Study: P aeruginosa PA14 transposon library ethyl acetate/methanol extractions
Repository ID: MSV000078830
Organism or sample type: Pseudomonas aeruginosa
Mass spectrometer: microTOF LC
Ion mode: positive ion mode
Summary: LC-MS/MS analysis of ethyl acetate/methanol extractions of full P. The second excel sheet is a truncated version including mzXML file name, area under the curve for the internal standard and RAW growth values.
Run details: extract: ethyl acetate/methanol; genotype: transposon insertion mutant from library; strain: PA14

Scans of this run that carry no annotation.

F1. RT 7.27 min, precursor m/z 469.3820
strong (>30%): 469.382
medium (5-30%): 220.129 265.960 312.302 366.294 368.344 429.313 431.341
weak (<5%): 291.342 425.338 425.746 428.307 430.335 466.414

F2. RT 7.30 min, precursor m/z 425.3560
strong (>30%): 423.322 425.354
medium (5-30%): 246.045 356.299 383.287 385.311 393.323 394.271 407.287

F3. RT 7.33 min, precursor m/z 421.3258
strong (>30%): 83.088 303.368 355.146 419.294 421.326
medium (5-30%): 149.026 149.129 164.973 226.954 260.161 295.186 309.191 392.313 407.303

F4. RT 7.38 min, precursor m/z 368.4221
strong (>30%): 368.427
medium (5-30%): 324.333

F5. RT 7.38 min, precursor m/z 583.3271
strong (>30%): 583.330
medium (5-30%): 497.269 539.319
weak (<5%): 136.115 158.962 260.162 261.160 332.155 345.282 394.160 430.365 498.280 581.356 581.478

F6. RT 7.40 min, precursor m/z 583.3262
strong (>30%): 583.332
medium (5-30%): 261.120 288.199 452.707 497.280 498.278 539.325 540.326
weak (<5%): 184.135 185.113 283.242 351.196 368.351 541.424

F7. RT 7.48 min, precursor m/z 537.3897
strong (>30%): 537.389
medium (5-30%): 369.211
weak (<5%): 150.127 158.970 197.964 199.132 210.081 270.171 286.188 332.155 370.223 469.347

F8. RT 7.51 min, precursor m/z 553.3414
strong (>30%): 441.211 497.280 498.277
medium (5-30%): 211.089 226.935 361.251 444.320 498.533 499.278 511.387 515.282 550.614 551.331 553.339

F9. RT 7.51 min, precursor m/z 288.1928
strong (>30%): 175.062 186.054 286.179 288.193
medium (5-30%): 146.062 147.068 148.064 156.081 176.067 187.058 188.074 189.068 200.077 202.082

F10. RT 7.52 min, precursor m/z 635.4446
strong (>30%): 635.447
medium (5-30%): 90.976 118.075 226.948 293.971 341.254 407.211 419.340 496.292 509.303 576.366 632.403 633.404 633.608

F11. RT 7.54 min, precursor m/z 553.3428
strong (>30%): 497.276
medium (5-30%): 122.077 177.159 255.208 286.169 299.251 313.182 315.193 441.220 494.843 498.283 499.278 510.377 551.641

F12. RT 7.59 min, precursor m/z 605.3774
strong (>30%): 537.395
medium (5-30%): 392.667 470.105 538.395 539.377 602.471 603.594
weak (<5%): 326.301 369.209 379.342 540.371 563.417

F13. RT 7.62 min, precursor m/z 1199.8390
strong (>30%): 537.395
medium (5-30%): 538.395 539.393 685.436
weak (<5%): 686.435 687.444

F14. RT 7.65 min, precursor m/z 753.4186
strong (>30%): 685.437 686.442
medium (5-30%): 687.443
weak (<5%): 409.144 703.460

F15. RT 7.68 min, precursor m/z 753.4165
strong (>30%): 685.437 686.440
medium (5-30%): 687.450
weak (<5%): 94.067 294.148 530.212 580.354 685.212 685.696 686.174 688.444

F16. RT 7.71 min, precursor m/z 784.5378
strong (>30%): 122.096
medium (5-30%): 123.100 124.086 607.397
weak (<5%): 232.899 309.136 379.393 439.216 495.261 551.307

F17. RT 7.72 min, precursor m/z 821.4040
strong (>30%): 685.440
medium (5-30%): 161.104 162.123 590.936 635.666 684.594 686.440 687.461
weak (<5%): 688.422

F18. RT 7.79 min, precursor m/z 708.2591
strong (>30%): 667.238 668.239 669.233
medium (5-30%): 333.053 383.083 433.115 495.262 496.271 551.323 607.391 651.195 652.210 663.452 670.235

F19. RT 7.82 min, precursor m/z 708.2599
strong (>30%): 667.233 668.242 669.236
medium (5-30%): 333.063 383.078 433.117 439.187 495.269 551.315 607.390 651.206 652.208 670.231 671.218

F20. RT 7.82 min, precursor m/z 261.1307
strong (>30%): 175.061 261.127
medium (5-30%): 119.067 146.062 173.076 174.051 176.066 230.162

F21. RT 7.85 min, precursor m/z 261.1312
strong (>30%): 175.061
medium (5-30%): 146.054 147.068 161.041 170.037 172.080 176.062 187.041 188.064 189.069 190.070 229.051 246.115

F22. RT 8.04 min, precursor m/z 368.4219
strong (>30%): 368.424
medium (5-30%): 366.015 366.325

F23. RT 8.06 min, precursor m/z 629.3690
strong (>30%): 629.371
medium (5-30%): 158.961 226.947 269.245 396.273 497.270
weak (<5%): 255.238 264.134 553.337 591.332 625.529
